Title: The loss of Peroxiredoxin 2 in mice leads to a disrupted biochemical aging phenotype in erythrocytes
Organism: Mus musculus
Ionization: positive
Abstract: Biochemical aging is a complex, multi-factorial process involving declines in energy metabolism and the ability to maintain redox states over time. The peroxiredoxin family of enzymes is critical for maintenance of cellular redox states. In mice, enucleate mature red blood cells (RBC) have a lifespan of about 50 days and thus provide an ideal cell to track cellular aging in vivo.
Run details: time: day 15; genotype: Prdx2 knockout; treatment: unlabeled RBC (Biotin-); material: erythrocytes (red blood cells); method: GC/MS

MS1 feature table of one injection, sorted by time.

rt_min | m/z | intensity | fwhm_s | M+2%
15.52 | 223.0 | 6.3e4 | 3 | -
15.52 | 69.2 | 6.4e4 | 1 | -
15.52 | 324.2 | 6.8e4 | 2 | -
15.52 | 428.7 | 6.8e4 | 2 | -
15.52 | 83.2 | 6.6e4 | 3 | -
15.53 | 326.1 | 9.3e4 | 2 | -
15.53 | 250.9 | 6.5e4 | 4 | -
15.54 | 340.5 | 1.4e5 | 6 | -
15.54 | 279.7 | 7.7e4 | 2 | -
15.54 | 343.1 | 1.5e5 | 6 | -
15.55 | 204.6 | 9.1e4 | 2 | -
15.55 | 175.7 | 7.5e4 | 3 | -
15.55 | 204.1 | 8.2e4 | 2 | -
15.55 | 223.3 | 6.9e4 | 1 | -
15.55 | 416.2 | 6.8e4 | 2 | -
15.55 | 148.1 | 1.8e5 | 10 | -
15.55 | 180.1 | 6.6e4 | 1 | -
15.55 | 145.8 | 6.4e4 | 3 | -
15.56 | 105.2 | 6.8e4 | 2 | -
15.56 | 339.9 | 8.2e4 | 2 | -
15.57 | 132.1 | 1.1e5 | 2 | -
15.57 | 190.4 | 9.2e4 | 1 | -
15.57 | 131.3 | 7.4e4 | 3 | -
15.58 | 204.1 | 9.3e4 | 1 | -
15.58 | 220.3 | 7.0e4 | 3 | -
15.59 | 326.2 | 8.6e4 | 5 | -
15.59 | 266.1 | 7.0e4 | 2 | -
15.60 | 313.1 | 6.8e4 | 3 | -
15.60 | 115.1 | 6.6e4 | 4 | -
15.60 | 96.1 | 2.9e5 | 2 | -
15.60 | 221.1 | 1.6e5 | 8 | -
15.60 | 163.0 | 8.4e4 | 4 | -
15.61 | 192.1 | 1.5e5 | 3 | -
15.61 | 119.0 | 1.1e5 | 2 | -
15.61 | 327.1 | 1.8e5 | 6 | -
15.61 | 328.1 | 7.1e4 | 4 | -
15.62 | 205.3 | 1.4e5 | 4 | -
15.62 | 189.0 | 8.0e4 | 2 | -
15.62 | 315.2 | 7.7e4 | 1 | -
15.62 | 204.5 | 6.5e4 | 2 | -
15.62 | 429.2 | 1.9e5 | 7 | -
15.62 | 324.7 | 1.2e5 | 1 | -
15.62 | 266.2 | 9.9e4 | 1 | -
15.62 | 251.3 | 9.7e4 | 1 | -
15.63 | 222.2 | 9.2e4 | 2 | -
15.64 | 206.3 | 3.0e5 | 2 | -
15.64 | 149.2 | 8.1e4 | 2 | -
15.64 | 278.8 | 7.9e4 | 1 | -
15.64 | 239.2 | 6.5e4 | 2 | -
15.64 | 71.1 | 6.9e4 | 4 | -
15.65 | 280.2 | 1.5e5 | 4 | -
15.65 | 430.3 | 7.9e4 | 1 | -
15.65 | 283.5 | 6.9e4 | 2 | -
15.65 | 179.0 | 6.4e4 | 2 | -
15.66 | 163.1 | 9.4e4 | 1 | -
15.66 | 194.2 | 7.6e4 | 2 | -
15.66 | 431.1 | 7.5e4 | 6 | -
15.66 | 134.1 | 7.4e4 | 3 | -
15.67 | 279.2 | 6.8e4 | 2 | -
15.67 | 265.9 | 6.5e4 | 4 | -
15.67 | 205.2 | 1.7e5 | 1 | -
15.67 | 284.2 | 8.9e4 | 2 | -
15.67 | 251.1 | 8.9e4 | 6 | -
15.67 | 266.3 | 7.5e4 | 2 | -
15.67 | 357.2 | 6.9e4 | 2 | -
15.68 | 192.2 | 1.4e5 | 3 | -
15.68 | 131.1 | 9.2e4 | 2 | -
15.68 | 118.6 | 6.8e4 | 2 | -
15.69 | 204.1 | 1.1e5 | 2 | -
15.69 | 77.1 | 7.8e4 | 8 | -
15.69 | 205.8 | 2.1e5 | 4 | -
15.71 | 197.2 | 8.6e4 | 3 | -
15.71 | 223.1 | 7.3e4 | 3 | -
15.72 | 205.3 | 1.4e5 | 5 | -
15.72 | 95.3 | 7.2e4 | 2 | -
15.72 | 503.4 | 6.7e4 | 2 | -
15.72 | 429.9 | 1.2e5 | 1 | -
15.72 | 428.8 | 1.1e5 | 1 | -
15.73 | 265.2 | 1.9e5 | 1 | -
15.73 | 415.1 | 1.1e5 | 10 | -
15.73 | 204.4 | 1.0e5 | 2 | -
15.73 | 203.1 | 6.3e4 | 3 | -
15.73 | 145.2 | 1.0e5 | 3 | -
15.74 | 399.2 | 7.9e4 | 1 | -
15.74 | 342.1 | 2.3e5 | 11 | -
15.74 | 249.1 | 1.0e5 | 4 | -
15.75 | 204.9 | 1.6e5 | 2 | -
15.75 | 195.2 | 6.3e4 | 3 | -
15.75 | 210.2 | 1.3e5 | 1 | -
15.76 | 177.0 | 1.2e5 | 8 | -
15.76 | 204.3 | 1.0e5 | 1 | -
15.76 | 222.1 | 7.0e4 | 4 | -
15.76 | 295.1 | 6.5e4 | 2 | -
15.77 | 146.5 | 2.0e5 | 2 | -
15.77 | 428.8 | 1.1e5 | 1 | -
15.77 | 268.1 | 8.3e4 | 2 | -
15.77 | 107.1 | 6.6e4 | 1 | -
15.77 | 72.4 | 2.7e5 | 3 | -
15.77 | 279.4 | 8.5e4 | 6 | -
15.77 | 328.1 | 9.6e4 | 4 | -
